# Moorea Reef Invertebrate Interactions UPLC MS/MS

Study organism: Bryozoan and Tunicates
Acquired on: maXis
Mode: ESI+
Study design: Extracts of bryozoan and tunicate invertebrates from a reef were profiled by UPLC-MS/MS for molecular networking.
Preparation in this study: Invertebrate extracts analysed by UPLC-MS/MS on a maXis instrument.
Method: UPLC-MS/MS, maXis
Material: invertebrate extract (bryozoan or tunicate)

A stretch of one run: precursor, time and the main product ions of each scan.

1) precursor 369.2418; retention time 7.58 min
109.1022|38
112.0281|100
131.0001|38
133.0977|58
149.0113|51
155.0806|40
167.0245|42
255.1237|40
285.1747|38
314.2062|40

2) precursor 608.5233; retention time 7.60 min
278.2438|16
353.2642|100
354.2689|17
355.2717|9
503.2461|9
531.2385|11
549.2516|8
551.2655|9
591.2529|19
592.2650|7

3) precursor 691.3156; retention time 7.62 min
184.0715|96
185.0775|14
244.1976|8
311.2533|12
369.7327|9
418.8762|9
505.4103|9
689.4266|10
689.4938|12
691.3136|100

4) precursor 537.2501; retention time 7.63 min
104.1083|22
212.2411|20
236.1895|21
249.1676|21
257.2283|21
284.2857|20
341.6533|23
393.1972|22
535.2274|26
537.2473|100

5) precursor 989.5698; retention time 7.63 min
104.1043|11
168.1274|10
353.2675|26
457.4360|10
598.4330|10
622.3900|13
659.2829|100
660.2850|42
677.2870|13
681.3972|19

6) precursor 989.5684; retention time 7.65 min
353.2623|18
354.2733|9
456.4336|7
622.3853|6
659.2847|100
659.3723|6
659.4648|7
660.2894|48
661.2952|17
663.4132|5

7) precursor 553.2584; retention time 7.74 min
168.0782|12
256.2648|20
341.1828|13
342.1863|13
406.1793|13
421.8204|12
422.8174|13
465.3392|17
551.2647|17
553.2534|100

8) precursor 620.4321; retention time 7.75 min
107.0861|34
183.1388|37
257.1723|100
335.2181|50
336.2297|24
337.2267|28
343.1839|56
349.2237|30
481.4225|25
563.3404|36

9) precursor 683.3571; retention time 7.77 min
343.1913|31
386.1599|44
497.4500|26
629.4083|23
665.3455|26
666.3401|33
669.3318|23
680.4126|69
681.4121|95
683.3569|100

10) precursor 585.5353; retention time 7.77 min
256.2584|44
284.2929|45
304.2565|100
305.2665|40
312.3193|34
421.2607|46
430.8194|43
431.8009|31
521.3152|40
582.4185|68

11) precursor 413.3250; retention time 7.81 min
94.0756|20
156.1751|20
184.0750|76
198.1432|22
232.1386|22
266.1113|23
354.1627|31
368.1951|20
371.1761|26
413.3235|100

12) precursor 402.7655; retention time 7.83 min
104.1101|13
184.0715|31
223.0562|13
335.2137|34
337.2017|26
341.1779|100
342.1776|43
358.1339|13
359.1950|13
401.2364|14

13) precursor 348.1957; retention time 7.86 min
131.9081|18
179.1415|22
193.0445|18
219.1737|100
220.1726|68
221.1118|19
293.1740|18
317.1351|37
335.1539|37
336.1567|23

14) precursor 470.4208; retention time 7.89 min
145.1039|20
184.0732|36
270.8988|21
282.2772|19
283.2616|100
284.2677|26
325.7083|19
341.1682|20
345.2177|19
447.7253|19

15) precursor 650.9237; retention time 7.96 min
173.0187|14
259.1877|15
287.2278|20
335.2169|100
336.2193|20
352.1966|14
360.2336|17
507.0912|16
637.3055|34
638.3879|14

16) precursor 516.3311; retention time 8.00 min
212.2427|39
215.2214|38
230.1124|38
248.1249|96
256.2622|78
266.1389|71
284.2918|41
404.2004|70
456.3104|93
516.3257|100

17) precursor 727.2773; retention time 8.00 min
184.0716|100
208.2238|9
221.1795|8
359.7425|9
402.7793|9
413.2721|15
476.3469|9
637.3070|8
659.2876|60
660.2875|34

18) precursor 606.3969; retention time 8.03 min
121.1033|83
147.1210|90
210.1081|97
278.1786|86
288.1689|77
290.0695|80
324.2812|80
387.2708|96
511.7686|80
603.3969|100

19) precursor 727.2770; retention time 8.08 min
133.1024|11
184.0716|100
185.0765|11
404.7859|10
408.3593|10
482.8174|10
523.5049|10
575.1964|11
601.4291|11
659.2814|30

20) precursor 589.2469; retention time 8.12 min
235.1271|12
295.1972|26
313.2043|37
331.2146|33
332.7820|10
352.7605|12
402.7513|10
530.3430|18
531.3364|12
589.2412|100

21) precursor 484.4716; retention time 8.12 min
77.0443|6
129.8716|5
139.1105|6
228.2315|100
229.2328|20
255.2296|8
256.2606|24
283.2610|91
284.2669|24
484.4723|45

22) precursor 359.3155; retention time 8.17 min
109.1023|59
123.1143|49
149.0063|60
157.0991|57
259.1139|92
280.2225|100
331.2106|59
333.2596|60
343.1660|51
357.2385|48

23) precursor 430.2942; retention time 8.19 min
100.8687|15
130.9982|16
165.0878|15
167.0794|15
249.1677|14
260.2421|15
262.1032|34
318.1685|62
362.2733|14
430.2914|100

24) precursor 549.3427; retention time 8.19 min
295.1940|22
331.2157|34
377.1948|24
437.2155|28
476.2240|17
489.3165|54
521.2555|24
522.2587|15
546.3784|30
549.3391|100

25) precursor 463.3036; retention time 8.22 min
189.0883|62
250.1404|67
296.1340|63
300.1728|62
335.0170|80
351.1767|83
395.1757|66
397.2542|62
461.3521|100
463.3034|96

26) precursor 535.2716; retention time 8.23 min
135.0077|7
323.1897|6
505.2608|5
507.2713|6
508.2809|10
515.2481|24
515.3430|5
516.2463|13
533.2541|27
535.2686|100

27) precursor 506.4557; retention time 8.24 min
102.0929|10
169.1166|10
200.1999|65
209.1089|11
228.2307|100
245.1497|20
254.1624|10
256.2626|13
359.2451|11
506.4532|29

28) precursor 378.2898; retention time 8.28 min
112.0277|61
223.0499|77
245.1566|100
254.1651|57
267.2690|34
323.2210|33
341.2307|42
359.2463|57
360.2504|35
363.3087|36

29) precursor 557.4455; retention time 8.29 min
245.1559|8
254.1593|9
312.3268|10
376.7492|8
378.2877|100
378.7883|49
379.2831|32
387.2789|9
397.2640|8
555.4955|9

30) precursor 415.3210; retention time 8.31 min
127.0404|65
135.0517|100
150.1400|66
175.1089|61
191.0979|58
191.1728|58
205.1246|58
213.1260|80
287.2178|61
363.2979|59

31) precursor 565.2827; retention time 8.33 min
130.1256|19
143.1508|18
158.9589|19
185.1308|19
226.9487|21
284.2941|57
533.2520|34
534.2498|18
563.2636|22
565.2799|100

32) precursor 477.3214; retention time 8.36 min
162.9406|23
203.1014|21
249.1102|100
271.1020|20
323.7444|20
363.1715|22
367.1903|21
381.2915|22
471.2236|20
477.3154|26

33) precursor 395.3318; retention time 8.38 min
112.0287|100
117.0363|44
134.1056|47
193.0390|46
223.0494|48
226.1562|53
250.1608|48
269.2287|51
323.2215|88
359.2449|100

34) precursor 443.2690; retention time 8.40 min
174.1876|20
190.8896|16
323.2255|67
324.2285|23
341.2356|100
342.2271|17
359.2458|35
360.2471|22
377.2429|23
441.3466|20

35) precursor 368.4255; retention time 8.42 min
124.0807|11
157.1009|9
158.1075|9
184.0923|10
233.1095|11
289.2067|11
301.8813|14
321.2478|11
362.2752|9
368.4244|100

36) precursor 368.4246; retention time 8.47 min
95.0852|9
138.1034|9
157.0993|17
158.1048|10
160.1214|10
181.1033|10
186.1297|9
218.0876|9
338.9454|11
368.4226|100

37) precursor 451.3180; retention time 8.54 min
141.0572|29
159.0391|41
237.1504|32
249.1176|30
252.1484|36
258.2798|100
283.6859|37
345.2068|36
377.3248|29
431.7973|30

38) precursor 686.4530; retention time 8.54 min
199.1299|30
311.2577|100
364.2462|27
409.2764|25
518.0966|25
544.4734|45
549.5283|36
623.3987|25
667.3899|26
686.4438|42

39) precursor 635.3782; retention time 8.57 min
211.0978|38
226.9503|27
251.0903|53
293.1728|28
302.2790|33
307.1486|26
575.3359|29
632.4049|48
633.1312|26
635.3761|100

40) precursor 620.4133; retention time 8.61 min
144.0755|38
202.9851|21
210.1081|21
261.1670|21
296.8807|23
320.1668|28
353.1078|21
410.7744|20
618.3978|36
620.4089|100

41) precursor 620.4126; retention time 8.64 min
133.0849|31
188.0942|27
213.1550|24
257.0276|25
283.0732|26
380.2902|26
402.3888|27
403.2670|25
417.2823|26
620.4128|100

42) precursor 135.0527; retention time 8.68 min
83.9522|39
106.0064|44
106.0637|37
121.0900|100
122.1042|51

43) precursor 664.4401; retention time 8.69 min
203.1014|49
249.1648|44
351.3021|95
369.3138|100
513.4037|45
598.3801|77
661.3707|83
661.4799|69
662.4026|55
662.4448|77

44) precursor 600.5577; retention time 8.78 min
153.0886|8
177.0871|8
245.1343|9
283.2608|8
300.2872|20
329.2440|18
556.3026|9
598.3904|24
598.8885|13
600.5508|100

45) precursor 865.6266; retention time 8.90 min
147.0172|25
341.2048|20
474.3515|29
477.3174|87
478.3209|30
479.3227|19
572.5012|20
734.5151|27
802.5635|18
865.6193|100

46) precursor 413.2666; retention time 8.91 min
124.9989|25
140.9556|25
171.0033|33
184.0745|48
189.0124|100
251.2598|26
301.1412|41
301.8672|26
353.3433|29
413.2664|35

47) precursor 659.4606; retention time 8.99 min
269.1413|56
274.1426|60
292.1529|90
310.1651|100
465.3291|78
546.3038|51
547.3591|51
577.4548|87
599.4460|75
600.4387|98

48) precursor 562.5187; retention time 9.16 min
104.1092|14
158.9600|12
226.9496|16
256.2610|100
257.2670|35
281.1988|13
284.2925|38
285.2984|16
560.5335|14
562.5138|83

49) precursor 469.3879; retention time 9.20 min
153.1721|7
172.1172|9
212.2440|8
215.9925|7
348.9415|8
371.2984|7
393.3036|8
459.8168|8
467.3023|8
469.3849|100

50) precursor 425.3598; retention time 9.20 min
137.0955|7
189.0827|8
213.1635|9
220.9342|9
231.0578|10
234.9713|7
240.9480|8
251.1147|7
365.1385|7
425.3585|100

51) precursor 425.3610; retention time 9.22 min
103.9198|14
117.0665|16
161.1001|12
170.1062|13
220.9315|12
222.9092|15
238.0457|11
275.7062|14
423.2231|12
425.3600|100

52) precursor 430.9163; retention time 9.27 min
98.9878|49
102.1270|40
158.9651|100
201.1191|34
220.1368|37
226.9513|63
240.1029|36
300.8762|36
313.1991|35
357.2573|40

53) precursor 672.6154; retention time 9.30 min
158.9662|38
184.0739|57
261.0767|25
292.2413|28
313.2708|59
360.3010|28
458.8745|31
565.3166|26
610.5696|28
672.6148|100

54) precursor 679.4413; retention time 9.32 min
184.0728|98
185.1026|20
267.2056|20
290.1405|21
313.2738|44
364.2534|26
381.3065|20
465.2707|20
677.4211|100
679.4399|94

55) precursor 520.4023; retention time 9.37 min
131.0848|15
142.9319|13
232.1296|37
240.2140|13
250.1412|100
269.9897|14
279.1516|13
296.1464|23
381.7033|18
408.2751|32

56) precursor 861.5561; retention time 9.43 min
184.0709|19
415.1776|31
441.2949|100
442.3052|18
471.2338|28
472.2329|15
527.3063|30
581.2363|28
858.5265|15
861.5526|24

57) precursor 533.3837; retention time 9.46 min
237.1445|26
249.1084|85
357.2879|30
433.3099|100
434.3140|51
493.3282|39
494.3251|38
513.3184|25
531.4281|25
533.3864|32

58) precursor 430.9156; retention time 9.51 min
66.9484|41
147.1163|31
158.9632|100
159.9686|31
211.0954|44
226.9501|57
303.2027|40
305.8092|28
310.2775|41
335.1337|31

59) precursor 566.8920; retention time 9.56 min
158.9643|31
169.0959|11
195.1143|11
226.9498|100
228.2308|11
233.1339|12
244.9629|10
247.2219|10
271.0888|12
565.3856|30

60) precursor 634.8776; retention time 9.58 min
100.1111|16
158.9609|18
164.8497|17
195.0989|19
209.1292|15
216.1682|17
226.9507|100
521.3051|24
568.3957|18
632.4386|24

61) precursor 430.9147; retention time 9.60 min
158.9632|100
178.9206|38
184.0705|32
226.9585|42
241.0345|38
311.2977|30
312.3005|30
340.3091|30
341.1719|34
359.1997|38

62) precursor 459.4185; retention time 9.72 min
123.0373|92
193.0807|95
231.8420|71
249.1774|73
283.2661|100
371.2340|84
373.3101|89
375.2996|71
432.2731|68
457.4005|69

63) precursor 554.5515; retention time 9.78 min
270.2793|30
283.2605|55
284.2633|15
284.2946|14
297.2761|20
298.3102|18
308.9095|12
311.2924|100
312.2982|27
554.5487|80

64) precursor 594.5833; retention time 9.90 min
139.1130|8
256.2622|15
283.2634|34
284.2675|11
336.3369|12
338.3401|42
339.3466|9
591.6067|8
592.5728|18
594.5824|100

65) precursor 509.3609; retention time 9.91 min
256.2650|20
351.2274|20
371.1768|19
397.2344|48
398.2348|23
411.2672|21
421.2170|20
441.3187|18
470.3335|21
509.3636|100

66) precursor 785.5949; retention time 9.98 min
184.0729|100
185.0815|12
207.9990|8
226.9531|7
635.4642|7
647.5549|11
724.4954|9
782.5931|10
783.5889|8
785.5969|12

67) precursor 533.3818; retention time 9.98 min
226.9467|36
265.1037|23
298.9720|25
313.8972|23
513.3880|34
530.4573|64
531.3446|25
531.4049|39
531.4689|44
533.3828|100

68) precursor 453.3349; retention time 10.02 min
134.8968|16
145.1495|22
165.0010|15
178.9979|18
187.0364|100
188.0396|32
189.0447|17
205.0420|19
451.3650|16
453.3348|21

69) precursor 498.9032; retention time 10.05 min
120.0660|14
135.0055|13
158.9633|100
226.9499|77
233.0772|27
247.1251|15
249.1083|14
287.1066|13
429.3280|14
496.3664|14

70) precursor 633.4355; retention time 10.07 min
158.9649|13
226.9508|83
238.9395|8
521.3066|9
572.3933|9
630.5538|12
631.4050|16
631.4550|16
631.5796|10
633.4337|100

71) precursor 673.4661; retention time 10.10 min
146.1023|18
157.0961|20
308.1473|18
387.3270|17
458.4063|17
609.4059|17
670.4810|18
671.3795|100
671.5455|25
673.4652|61

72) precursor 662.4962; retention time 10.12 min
184.0758|33
348.2359|29
366.9069|34
472.1000|29
473.3931|29
511.3006|35
593.4238|29
659.5406|60
660.5880|47
662.4943|100

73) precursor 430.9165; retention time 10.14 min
90.9803|42
158.9656|100
160.9664|40
165.0880|39
184.0707|36
226.9488|61
311.3156|51
361.2953|46
374.1944|35
429.3072|46

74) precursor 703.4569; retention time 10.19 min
164.1435|13
184.0766|22
226.9509|100
339.2915|14
362.9274|32
363.9285|16
699.9790|14
700.6443|21
701.6446|19
703.4514|92

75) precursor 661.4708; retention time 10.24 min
226.9533|18
295.2483|21
477.3127|18
549.3405|28
591.4193|30
593.4260|26
657.6117|20
658.6221|24
659.4811|89
661.4631|100

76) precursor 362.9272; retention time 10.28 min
90.9763|46
116.0700|49
158.9650|100
226.1442|58
226.9513|42
243.9521|35
277.2141|40
302.1437|44
317.2389|46
361.2496|39

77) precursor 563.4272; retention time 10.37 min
158.9628|43
226.9507|100
283.2647|11
284.2910|20
294.9341|10
311.2934|12
371.1610|9
451.3015|11
560.5064|15
563.4265|51

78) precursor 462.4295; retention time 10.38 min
70.0695|70
107.0883|81
219.1378|92
221.0824|88
240.9236|89
259.1365|73
259.1877|72
293.1708|67
375.2608|100
379.2863|77

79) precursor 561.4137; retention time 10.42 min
158.9592|23
256.2473|16
431.3311|17
449.1794|18
449.2876|44
450.2965|19
558.4821|16
559.4319|43
559.4971|35
561.4075|100

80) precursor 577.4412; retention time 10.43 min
254.2137|16
289.2138|21
304.3055|15
308.2598|15
308.9094|18
463.2944|39
518.4189|19
575.4258|100
575.5290|23
577.4367|40

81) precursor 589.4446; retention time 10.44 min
129.0502|24
249.1076|55
250.1101|52
283.2662|25
284.2974|47
473.1992|27
542.4247|28
569.4824|27
587.4301|42
589.4406|100

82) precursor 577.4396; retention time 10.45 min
135.0078|19
165.1263|18
189.1296|18
371.1566|40
463.2932|36
517.4182|29
573.9766|21
575.3782|18
575.4288|100
577.4401|71

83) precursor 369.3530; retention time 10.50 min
95.0872|63
102.0910|63
105.0705|56
119.0851|90
121.1008|57
147.1134|56
175.1479|100
203.1837|73
219.2025|54
259.2403|57

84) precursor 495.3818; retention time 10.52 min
149.0212|13
158.9636|100
159.9638|13
163.1313|14
197.0811|13
226.9516|64
226.9770|16
278.1759|20
291.1518|14
492.2561|13

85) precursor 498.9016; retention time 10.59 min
65.9321|21
158.9646|84
176.9709|26
195.0926|22
219.1617|22
226.9467|100
351.9659|20
373.3067|33
454.2311|20
497.3228|26

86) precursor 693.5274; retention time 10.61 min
137.0586|13
173.1027|14
226.9543|13
293.2802|13
313.2666|14
600.8939|14
604.4437|15
648.4742|15
691.4330|22
693.5267|100

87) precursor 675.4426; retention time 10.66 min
121.1021|44
123.1190|39
157.1014|37
291.1959|51
363.1847|44
379.3357|41
533.4068|44
672.6193|46
673.5244|64
675.4352|100

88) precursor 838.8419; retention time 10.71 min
158.9606|30
184.0726|36
222.1185|16
226.9481|45
294.9355|31
362.9251|61
430.9135|100
498.9064|17
566.8807|23
767.5286|18

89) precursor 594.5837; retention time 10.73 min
133.1019|41
145.0967|22
197.1309|22
283.2610|86
294.3159|24
338.3392|38
356.3519|27
591.4582|33
592.5103|23
594.5824|100

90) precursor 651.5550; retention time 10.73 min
158.9588|29
174.9390|30
226.9461|21
283.2615|18
414.6939|18
585.4913|31
648.5285|17
649.4403|25
649.5337|19
651.5552|100

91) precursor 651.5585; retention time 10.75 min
136.1216|36
137.1305|37
143.0865|43
226.9493|65
238.0793|43
239.1792|52
243.9429|47
584.5034|100
586.2443|38
649.4202|50

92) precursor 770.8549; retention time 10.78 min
184.0720|100
226.9795|22
362.9233|90
430.9148|67
498.8960|65
499.8996|25
566.8870|54
567.8920|26
767.4827|24
768.5882|89

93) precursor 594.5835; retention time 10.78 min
157.1013|22
174.9366|20
268.2573|22
283.2605|26
338.3436|72
535.4249|19
591.1577|21
591.4991|27
592.5375|30
594.5870|100

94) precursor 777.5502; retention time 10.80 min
184.0721|100
226.9544|17
267.1510|14
311.2948|12
378.2771|16
641.5458|19
774.5716|22
774.6464|13
775.5311|22
777.5458|39

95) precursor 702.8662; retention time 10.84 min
90.1058|8
158.9635|12
166.0963|8
226.9503|100
226.9836|9
362.9258|32
430.9128|27
474.0645|8
519.3533|11
699.5721|8

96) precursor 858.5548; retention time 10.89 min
189.0201|18
261.2218|17
294.9375|17
556.8890|18
789.5544|100
790.5463|55
791.5430|19
791.5768|29
801.4902|19
856.6587|21

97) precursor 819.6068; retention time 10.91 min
158.9639|36
164.0141|33
226.9519|40
757.5117|36
804.5479|73
816.5768|35
816.6657|35
817.5738|72
817.6212|50
819.6002|100

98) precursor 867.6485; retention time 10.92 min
226.9477|67
238.8134|44
375.1720|38
430.9021|65
453.2217|38
766.4656|62
800.5018|38
865.5254|46
867.6375|100
867.6455|86

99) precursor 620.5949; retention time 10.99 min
117.0924|30
216.9224|40
226.9513|36
276.9398|32
311.2901|35
321.2445|32
336.1434|30
336.3243|48
617.5999|32
620.5944|100

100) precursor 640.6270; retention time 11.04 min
226.9475|27
311.2921|15
312.2952|18
312.3243|18
356.3556|22
357.3552|14
637.4300|17
638.4234|26
638.6150|16
640.6230|100
